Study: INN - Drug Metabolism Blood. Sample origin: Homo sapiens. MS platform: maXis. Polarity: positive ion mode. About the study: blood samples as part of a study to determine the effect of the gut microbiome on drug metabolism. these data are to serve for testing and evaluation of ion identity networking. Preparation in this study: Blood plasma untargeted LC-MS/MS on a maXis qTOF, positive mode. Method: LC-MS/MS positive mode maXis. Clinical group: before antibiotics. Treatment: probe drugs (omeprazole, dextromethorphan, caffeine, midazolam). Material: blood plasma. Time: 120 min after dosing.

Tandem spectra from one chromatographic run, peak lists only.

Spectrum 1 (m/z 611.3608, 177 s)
611.3616:100;591.3493:5;583.1688:5;552.9340:5;548.8191:7;542.1013:5;538.4683:12;503.9225:8;475.7368:6;472.9753:6;462.8124:6;450.9456:9;439.1681:5;411.0773:9;396.4498:5;395.6718:9;325.7941:4;319.2004:6;294.8805:7;291.9645:8;254.1412:10;209.0841:9

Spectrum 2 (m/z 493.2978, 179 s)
493.3042:100;491.2916:11;491.2218:12;450.2093:11;447.0566:7;437.0190:5;432.8965:5;431.2652:5;385.1443:7;336.9697:6;316.9832:5;281.2353:8;274.8288:7;270.9743:5;264.0666:6;260.0316:6;259.0332:5;257.1947:11;254.9000:5;217.2030:8;163.0896:5;128.9524:7

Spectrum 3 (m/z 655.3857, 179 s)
655.3949:100;653.3936:13;632.3030:10;593.0042:10;592.7979:10;571.1929:9;570.9389:8;569.7352:7;565.3063:8;540.9245:9;534.5487:9;436.8903:8;432.9781:8;420.0869:10;414.8623:7;406.1068:7;405.1440:7;324.9587:8;268.9670:7;211.0072:8;158.9667:7;156.1230:8

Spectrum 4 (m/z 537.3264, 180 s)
537.3292:100;535.3680:4;535.3105:10;535.2417:3;519.2735:3;502.1726:3;492.9330:3;477.1450:3;470.9508:4;432.9230:5;401.9887:3;396.8956:4;388.9068:3;388.8404:4;369.0292:3;359.0552:4;358.1290:3;348.9909:3;292.8864:3;286.1266:3;262.8958:3;189.1631:4

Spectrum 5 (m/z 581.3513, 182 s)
581.3513:100;579.3276:12;554.9531:3;545.7178:2;537.2182:4;520.1536:3;507.1405:3;444.0926:6;432.9611:3;426.9627:3;408.8536:2;391.1994:5;390.9523:3;356.8780:3;338.1197:2;323.1819:3;201.9903:3;164.9201:5

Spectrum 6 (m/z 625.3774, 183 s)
625.3762:11;623.0303:27;622.0285:100;539.9979:4;477.9900:3

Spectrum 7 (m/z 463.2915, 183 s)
463.2902:100;445.1522:6;405.0662:4;387.1937:3;383.0064:5;382.9763:3;365.0630:4;337.9684:4;324.8735:5;289.1601:5;288.1609:9;258.8188:7;223.0419:4;203.0719:6;166.0898:7;143.0520:6;143.0336:6;133.0850:6

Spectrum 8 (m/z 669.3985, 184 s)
669.4031:100;660.3746:6;624.0280:8;623.7910:6;623.0457:4;622.0258:34;612.8766:4;543.0013:4;534.9139:7;494.1290:4;481.0053:6;432.1160:6;387.0478:5;382.9265:7;382.8818:4;380.8765:4;376.7930:5;368.8648:6;359.0005:6;263.1026:8;256.1607:7;242.8798:7

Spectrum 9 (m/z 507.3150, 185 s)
507.3155:100;505.2456:5;494.2275:6;462.7330:5;437.0746:4;420.8437:5;389.0915:5;384.1322:10;374.8253:7;366.9691:5;350.9789:6;332.9753:5;330.2174:4;322.8731:7;302.8204:5;280.9027:6;267.1440:4;233.0992:8;217.0286:7;198.9734:8

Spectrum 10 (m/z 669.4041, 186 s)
669.4054:100;667.3654:7;667.3320:6;650.7314:5;634.1487:5;622.0296:22;607.0654:6;596.2754:7;580.7394:6;571.3133:7;562.0511:7;546.9458:7;536.4466:9;500.2924:6;432.9012:7;428.4429:7;412.8731:7;366.0542:7;358.8493:9;228.9206:5;204.9321:7;83.0257:6

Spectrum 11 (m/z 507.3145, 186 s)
507.3161:100;505.2929:7;497.5060:12;488.1439:3;471.2419:3;466.0190:2;464.0440:4;404.9864:3;398.7874:2;388.9157:3;384.8211:2;304.0086:5;301.1143:4;296.2532:2;234.0578:5

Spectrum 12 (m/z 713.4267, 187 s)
713.4305:100;711.2398:4;684.7562:4;678.1885:5;644.7878:8;634.7822:5;597.0572:6;575.7744:7;554.0002:5;524.8508:5;476.0430:5;460.8343:4;434.9503:7;431.0584:6;415.2227:6;339.1144:6;310.7951:8;300.0451:6;260.9476:7;244.1377:5;221.1343:6;178.0900:7

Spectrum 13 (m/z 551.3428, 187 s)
551.3405:100;549.3209:3;515.1718:2;509.2949:2;495.2870:2;472.9947:2;446.8550:2;435.2965:2;416.8050:2;399.9967:3;392.7781:3;392.0386:3;386.9520:2;374.1031:2;348.8853:2;342.8657:2;284.1999:2;248.1456:3;240.8504:2;222.9506:2;189.1302:2;122.0624:3

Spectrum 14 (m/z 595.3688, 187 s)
595.3714:100;592.2650:5;553.0757:6;514.2775:5;506.9838:5;497.1681:5;493.1754:5;450.9773:6;437.9578:4;430.8313:5;420.9258:6;419.9007:9;406.4696:4;401.1599:6;381.7760:9;379.1801:5;377.0874:5;364.8203:6;344.1587:5;258.8158:5;235.1628:8;162.1449:8

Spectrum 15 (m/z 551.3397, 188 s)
551.3376:100;549.3270:11;549.2723:8;509.1682:3;507.1731:2;491.0866:4;484.8126:2;451.1344:2;442.8327:3;430.7792:4;413.9586:5;408.0593:2;403.0462:3;391.2419:2;380.8826:4;335.0610:3;326.9523:5;305.1949:3;279.0403:3;162.9210:5;113.9654:4

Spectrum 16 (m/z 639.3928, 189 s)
639.3960:100;637.3771:4;630.7666:4;624.8801:2;594.3080:3;591.8959:3;554.4684:4;502.2009:2;499.0616:3;495.7037:2;466.3965:3;424.8225:2;397.0002:2;372.9945:2;360.8429:3;341.4085:2;336.9984:3;312.9721:3;299.8363:4;230.9616:2

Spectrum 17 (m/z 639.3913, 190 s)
639.3928:100;637.3157:2;634.5685:3;629.3600:2;596.8738:2;577.0958:2;552.8971:2;551.4927:2;538.9403:1;536.0986:2;533.0272:2;522.8018:2;507.3031:2;484.1400:2;411.2964:2;410.9043:2;405.0433:2;381.1434:2;376.7641:1;365.1514:1;306.9145:2;135.0030:2

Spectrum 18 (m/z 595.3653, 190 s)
595.3631:100;593.3460:10;592.7969:7;581.3638:3;579.6128:5;504.9965:4;504.2290:4;487.2396:5;472.9010:5;460.8705:4;454.1587:4;431.1454:4;414.9173:4;410.9639:2;408.9301:3;405.0140:4;394.9823:4;369.0441:4;319.0562:6;269.1360:5;216.9257:4;102.0652:3

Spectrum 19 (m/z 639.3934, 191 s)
639.3918:100;637.3783:4;622.4669:4;593.2424:2;484.4820:3;464.1937:2;454.7911:2;430.2950:2;423.8047:2;423.2328:2;415.7969:2;392.2192:2;381.1292:2;377.9836:2;324.9373:2;288.0813:2;282.1303:2;244.9303:3;222.8905:2;211.1122:3;185.1302:2;159.0297:2

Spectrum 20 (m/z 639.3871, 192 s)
639.3935:100;637.3798:20;602.0183:4;555.2733:3;527.7328:6;470.7553:4;456.1298:7;448.2955:4;437.2238:4;428.1634:5;411.2885:7;394.0910:4;312.8924:7;288.2048:5;80.9474:8

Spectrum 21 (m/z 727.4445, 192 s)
727.4424:100;723.8491:4;682.3483:5;674.6423:3;649.3040:4;609.8322:4;608.3241:4;600.8742:4;588.2956:4;585.2727:4;580.2849:4;511.9075:5;488.5883:4;378.3207:3;260.0963:4;240.0825:3;213.1774:4;185.1291:3;130.0680:5;120.0801:7;84.0427:3;75.0635:3

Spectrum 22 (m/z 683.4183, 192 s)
683.4172:100;681.4127:4;643.2908:7;619.2538:4;579.2527:3;537.3690:6;514.8195:4;512.2598:4;478.2188:3;368.2052:3;301.1169:5;147.1149:6

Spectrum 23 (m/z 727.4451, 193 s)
727.4388:100;708.8597:11;647.0275:8;624.6852:7;592.2773:7;585.3598:8;575.9556:8;564.5510:9;555.3021:6;544.9240:6;543.2713:8;484.9067:7;351.2010:6;316.1660:6;288.0405:7;247.1059:7;211.1112:7;202.9939:6;182.1366:6;120.0828:6;88.0174:6;86.0893:6

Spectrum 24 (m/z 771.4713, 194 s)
771.4715:100;769.3341:9;763.3428:10;759.8179:13;758.8813:9;755.0266:9;738.2637:9;738.0038:17;733.6915:8;721.5074:12;698.5841:8;674.3190:11;662.6790:14;650.8887:9;649.6220:9;618.6649:8;612.0278:8;588.2787:8;527.9296:8;209.1421:11;186.1263:8;86.0947:10

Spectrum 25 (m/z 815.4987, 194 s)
815.4981:100;804.3119:18;771.8942:22;762.9614:15;755.2217:16;739.8607:19;728.2245:14;679.3625:14;666.7783:14;632.3248:16;606.9825:14;597.0152:13;397.2146:14;226.1571:20;136.0712:18;130.0636:15;120.0829:36;102.0578:29

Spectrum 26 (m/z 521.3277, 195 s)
521.3336:100;519.3451:8;519.2116:6;461.9297:5;455.9812:7;396.1079:9;386.9019:7;379.0570:8;366.8607:9;215.0705:7;133.0861:9;111.1210:12

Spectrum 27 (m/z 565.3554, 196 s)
565.3558:100;563.3333:4;563.2383:4;547.3013:4;542.2227:4;477.0465:3;472.4384:4;462.8666:4;401.2163:4;390.1786:4;388.8628:3;386.8742:4;373.9325:7;373.1727:4;363.7342:2;363.2380:3;362.0271:3;355.2607:3;198.9366:4

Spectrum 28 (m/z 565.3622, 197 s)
565.3558:100;563.3323:16;488.1757:5;478.0159:7;464.9229:3;455.5088:6;442.1472:7;433.0184:6;407.2215:6;390.1362:4;376.9207:5;366.9227:4;355.2518:7;333.1260:6;309.2646:6;271.2317:8;220.0507:3;149.0211:4;112.0752:4

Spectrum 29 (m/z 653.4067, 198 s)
653.4066:100;651.3483:2;638.9488:3;615.2169:1;612.1995:2;606.7767:2;602.5934:2;542.6373:1;504.7996:1;489.0526:2;485.2078:2;456.8868:1;450.8881:2;444.8419:3;418.9183:2;397.2532:2;332.1300:1;288.8376:2;238.0826:3;192.9525:2;186.9956:2;153.0636:2

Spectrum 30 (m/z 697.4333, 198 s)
697.4363:100;660.7396:3;637.0186:4;626.8969:3;562.3371:3;556.8116:3;547.2896:3;529.8600:3;496.2324:3;492.0685:3;487.8558:4;441.1871:3;416.9519:3;371.9351:3;321.0872:4;300.1579:3;185.1672:3;180.0422:3;157.1330:4;131.0757:4;101.0705:3;97.0626:3

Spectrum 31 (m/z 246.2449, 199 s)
246.2473:100;228.2307:24;186.8342:3;175.0041:3;148.0874:10;140.9909:5;124.0914:8;77.0056:5

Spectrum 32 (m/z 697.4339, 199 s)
697.4334:100;670.3220:3;633.4030:2;609.1703:3;597.0623:2;581.8140:3;575.7605:2;574.7162:3;565.9520:3;534.9100:3;478.2814:2;476.7562:2;468.1997:2;373.2007:2;349.2773:3;335.1696:3;329.2108:3;329.1388:3;328.1216:2;310.0966:3;136.0772:2;111.0765:3

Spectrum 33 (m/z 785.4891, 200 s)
785.4842:100;783.4138:4;781.5767:4;781.4110:8;757.0615:6;710.9811:5;694.6969:4;684.9016:4;663.8889:4;655.3223:8;626.3331:5;610.8529:3;598.6097:5;579.8394:4;579.7813:5;500.8190:4;477.2115:4;474.8932:4;459.7675:5;409.0678:6;215.9954:3;209.1048:5

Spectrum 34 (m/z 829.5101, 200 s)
829.5111:82;806.7085:7;798.2098:10;788.6076:13;762.7089:8;746.5895:7;461.2745:9;443.2642:10;427.2963:10;408.1645:8;360.2261:8;344.2090:26;343.2106:100;328.2265:37;273.1759:9;272.1754:16;247.1551:10;228.1376:10;215.1387:27;197.1286:7;187.1465:63;101.0718:19

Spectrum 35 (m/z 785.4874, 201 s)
785.4863:100;764.4124:3;735.8303:5;720.9119:5;713.9890:4;690.8729:3;676.9706:4;669.5235:3;663.3494:5;638.0658:3;626.9207:5;624.1431:3;586.6562:3;582.8165:4;533.3499:4;445.8282:3;428.8695:3;414.0793:3;407.1052:3;324.8588:4;212.1410:5;200.9711:4

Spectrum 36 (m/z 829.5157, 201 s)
829.5084:100;789.2168:7;751.6014:7;703.3896:11;695.3167:7;657.8802:7;627.0193:7;615.2726:9;504.2388:7;489.2863:7;473.7224:7;392.2080:7;344.2085:14;343.2142:75;328.2288:31;315.2251:7;272.1685:12;228.1324:7;217.1374:12;215.1415:25;187.1458:26;84.0445:8

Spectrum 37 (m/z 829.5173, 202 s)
829.5192:31;817.1640:10;791.4628:11;704.3808:9;685.3890:11;475.2163:13;428.3067:16;408.2472:9;396.2441:9;358.2119:10;344.2139:14;343.2093:100;302.1280:10;273.1731:12;247.1442:9;245.1290:12;233.1676:10;228.1383:10;217.1332:11;187.1432:29;167.0902:9;143.0550:9

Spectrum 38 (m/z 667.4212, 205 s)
667.4208:100;635.1666:2;633.5297:3;626.1970:3;623.0168:3;622.9373:2;622.0282:5;619.3389:3;617.2578:2;553.5304:5;530.9387:3;503.1613:4;494.2868:6;468.1353:2;455.2882:3;453.0206:3;441.3425:2;382.1613:4;301.0325:4;297.0751:2;274.2415:3;133.0888:2

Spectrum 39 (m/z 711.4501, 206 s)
711.4501:100;709.4386:3;706.2477:2;700.2184:3;677.8112:3;675.8680:3;666.6972:3;664.3108:3;656.8356:2;630.9528:3;604.9645:2;556.0885:4;532.8220:3;527.1986:2;520.2706:2;517.4098:3;424.1986:3;394.9937:6;359.9655:4;319.9392:3;288.9239:2;112.9338:3

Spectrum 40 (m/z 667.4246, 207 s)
667.4250:100;650.0021:5;625.2766:4;600.3242:4;589.9713:3;585.2686:3;529.9974:3;503.8466:3;493.2234:3;490.2624:3;470.8851:3;470.1659:3;445.0019:3;417.1865:3;412.2834:3;366.8956:4;359.2751:3;358.2511:5;345.0925:3;310.9136:3;211.1354:5;128.9564:3

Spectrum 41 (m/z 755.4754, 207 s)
755.4760:100;753.3972:2;748.3259:3;724.2446:3;713.9476:2;690.6362:3;647.2968:2;643.3210:3;601.2760:2;598.1125:2;570.2726:3;558.2731:3;481.0385:2;455.6854:3;434.2498:3;424.7409:3;418.8851:4;412.2243:2;365.9926:3;335.0169:3;299.1910:2;266.8801:3

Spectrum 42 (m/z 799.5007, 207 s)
799.5027:100;796.7052:4;728.1276:4;694.4417:3;647.9292:5;647.7401:4;614.9138:7;606.5348:4;575.3286:4;527.2665:3;521.0380:6;517.2565:4;512.7700:4;512.6597:4;507.2322:4;486.7812:3;394.2401:3;296.9223:4;272.8431:4;270.9785:7;228.1363:4;132.9922:6

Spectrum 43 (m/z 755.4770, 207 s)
755.4758:100;729.9220:3;725.8594:2;711.1445:3;696.9523:2;696.8175:3;639.7285:3;606.2029:3;583.2489:3;568.3104:3;566.8401:3;564.3441:2;544.9432:2;489.9100:2;422.2238:3;271.1595:3;268.1337:2;262.1102:3;237.1230:3;226.9565:4;191.1265:2;86.0944:2

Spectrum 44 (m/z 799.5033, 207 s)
799.5009:100;797.1627:3;796.6927:4;786.8693:3;778.0042:4;760.3741:4;733.7958:3;705.9930:3;705.2972:3;688.9454:3;600.6266:4;579.1725:3;516.7990:3;502.9863:3;498.8661:2;438.7692:3;436.9121:4;365.6930:4;355.2563:3;267.2310:3;212.1363:3;197.1260:3

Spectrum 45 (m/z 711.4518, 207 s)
711.4508:100;709.4748:4;707.5599:3;671.9587:2;671.3916:2;650.3873:3;622.3945:4;595.0331:4;594.7299:3;590.9800:4;589.2411:6;540.1299:3;539.2242:3;514.5208:3;435.2677:4;415.8871:2;390.1642:3;348.9279:2;299.8795:4;285.1331:3;276.8627:4;158.9653:2

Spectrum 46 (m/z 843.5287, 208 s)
843.5286:100;799.9418:6;744.1434:6;739.8106:6;726.8650:11;721.0571:5;708.6707:5;706.6423:5;704.6238:5;677.8527:6;677.3260:6;668.2917:5;665.9757:6;573.1148:5;546.4016:5;484.7877:6;458.8069:5;449.0082:5;378.9607:5;299.1579:5;192.0817:5;110.0746:5

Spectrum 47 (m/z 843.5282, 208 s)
843.5273:100;840.5900:5;840.5272:3;837.0229:7;806.4100:4;757.2336:3;755.8112:4;749.8639:3;746.8640:4;735.5762:4;709.2695:4;682.3230:4;539.8552:5;498.9079:4;475.0080:3;470.1578:4;401.1891:4;376.9296:4;359.9034:4;256.1516:3;240.9212:4;203.1324:5

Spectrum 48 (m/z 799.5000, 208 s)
799.5030:100;797.8194:4;797.3602:5;797.2372:9;796.9231:5;795.8099:4;792.2097:5;760.1675:5;723.0662:4;719.3798:5;704.6868:4;701.8822:4;531.9565:4;398.8279:5;305.1432:3;276.1773:4;238.1142:4;233.1174:5;158.9650:5;134.0887:3;110.0722:4;104.0562:4

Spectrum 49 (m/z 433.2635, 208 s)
433.2612:100;413.2532:3;403.8271:7;380.8860:8;374.1639:4;370.7008:7;369.8402:5;369.0245:4;357.2773:6;342.1543:4;305.2007:6;274.9159:4;252.9483:5;140.0720:7;133.0899:14

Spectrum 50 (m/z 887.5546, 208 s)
887.5519:100;865.9290:7;857.9669:13;855.0574:9;847.0601:6;795.1166:7;769.2050:6;761.2535:8;706.9978:6;661.3858:6;636.3674:6;599.2986:7;571.3196:10;518.2083:6;500.3786:6;499.5256:6;464.2726:7;330.1396:7;269.7351:8;236.1053:6;217.1714:6;83.0610:7

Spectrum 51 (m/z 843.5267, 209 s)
843.5267:100;841.4361:3;758.2954:5;708.3779:5;704.9865:4;690.1877:4;667.8371:4;614.1064:4;596.1687:7;587.3257:4;476.2177:3;448.2169:5;400.8970:5;384.8614:5;361.0250:4;343.1600:4;334.7729:4;284.2636:4;207.1062:5;171.1502:5;130.0517:4;86.0984:5

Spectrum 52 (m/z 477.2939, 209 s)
474.7812:48;474.2881:86;470.9044:60;443.3544:56;435.7777:48;423.2729:76;404.8563:46;404.2017:72;400.6907:100;343.1927:42;318.9680:42;318.1516:58;298.9563:58;297.1331:64;260.0255:42;235.1556:78;208.1007:56;191.1210:58;177.1187:72;145.1250:40;133.0857:70;89.0595:70

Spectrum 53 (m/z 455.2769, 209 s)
415.1446:29;413.1378:57;394.9975:33;394.2168:30;389.2514:30;389.1124:28;380.0070:29;373.8090:26;350.8423:28;319.0974:42;313.8777:43;265.1878:45;264.9404:41;231.9660:38;205.1452:47;202.1134:45;187.1333:28;162.1060:40;142.9426:100;133.0829:26;89.0620:53;87.0446:33

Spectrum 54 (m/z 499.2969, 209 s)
499.2986:100;497.3528:6;456.3435:7;455.7812:5;429.0300:7;415.0020:7;402.8782:5;362.9248:6;359.1667:5;358.9855:6;356.8574:5;313.1631:5;289.2602:8;278.7642:7;257.1667:14;253.1041:4;248.8755:5;204.9379:5;202.1222:7;120.9865:8;103.0761:5;89.0606:7

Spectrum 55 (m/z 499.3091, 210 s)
497.3890:34;497.0348:42;496.2833:49;489.2948:55;485.8176:46;447.7984:37;441.6814:58;436.2829:31;416.1701:39;414.1338:41;410.6759:41;396.9485:44;366.9498:38;360.8165:35;338.8920:38;292.9840:37;286.9598:38;271.2363:56;205.1381:56;184.1208:51;149.1342:28;89.0625:100

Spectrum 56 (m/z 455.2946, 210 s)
452.7662:39;452.2341:55;450.9252:44;415.1595:39;409.3911:58;407.0150:69;384.1746:66;375.1960:45;373.0050:47;362.0453:48;324.9040:63;295.1177:52;224.0459:65;219.1261:52;214.8801:40;205.1362:73;189.1266:58;161.1340:66;142.9396:71;133.0863:100;116.0837:63;89.0580:65

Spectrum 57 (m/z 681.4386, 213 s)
681.4359:100;679.3923:4;677.0236:8;639.8873:6;590.0653:5;569.9902:4;542.8080:4;528.8752:4;505.9130:4;502.3288:4;485.7941:9;484.8906:5;429.1541:6;392.8888:7;376.9305:5;375.8154:6;374.8385:6;367.8399:6;364.9224:5;337.1072:4;299.1405:14;255.2085:5

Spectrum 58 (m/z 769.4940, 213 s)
769.4913:100;765.8822:6;755.8208:11;744.6390:9;731.3173:5;697.4453:5;646.1412:6;631.0789:5;587.7879:6;583.1047:6;568.1908:5;548.9396:5;509.9392:8;464.2495:5;421.2556:6;398.7992:5;295.1843:7;287.1507:6;264.1348:6;168.0976:5;159.0916:5;80.9471:5

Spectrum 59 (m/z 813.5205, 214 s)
813.5132:100;788.4013:11;775.0635:5;759.1296:5;689.0961:7;681.0104:6;678.3878:5;627.9064:8;581.9272:5;416.2135:5;370.1374:5;335.2313:5;240.1361:5;212.1057:5;188.0686:5;184.0705:5;159.0898:8;148.1091:6;129.1046:6;120.0779:6;95.0881:6;86.0995:6

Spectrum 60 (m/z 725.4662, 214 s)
725.4628:100;723.5179:4;705.1583:2;700.8012:5;695.9395:2;684.9266:3;657.2015:2;631.9148:2;594.9808:4;591.9816:2;495.6732:4;471.1689:3;468.0041:3;460.7562:3;440.9233:3;387.2049:3;362.1606:3;220.0664:2;197.0609:4;165.0648:4;103.0395:2;83.0215:4

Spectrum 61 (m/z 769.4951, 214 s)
769.4897:100;763.0362:4;744.8884:8;740.0901:4;716.7858:4;687.7397:3;666.6695:3;650.1912:3;605.7960:3;604.9312:4;575.3411:4;503.1767:3;390.7325:3;369.1701:5;303.1459:5;235.1448:4;235.1121:4;205.1351:4;183.1084:4;174.1030:5;129.1050:3;102.0548:4

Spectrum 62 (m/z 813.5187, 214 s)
813.5145:100;811.5298:7;809.4955:4;796.3907:5;750.7347:4;697.3780:5;675.3814:6;643.9418:4;641.3718:4;620.1512:5;475.7074:4;371.1820:5;360.1573:4;287.1648:4;269.9591:5;229.1229:4;220.1186:4;209.1312:6;206.1474:4;197.1382:4;133.0854:4;120.0843:5

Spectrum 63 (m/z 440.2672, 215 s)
440.2685:100;424.2150:6;411.8469:10;391.2427:6;383.2493:7;381.1962:9;356.9887:9;326.9509:6;292.1206:6;287.0237:4;202.1173:9;197.1289:10;191.1288:9;133.0917:11;131.1040:7;103.0768:10
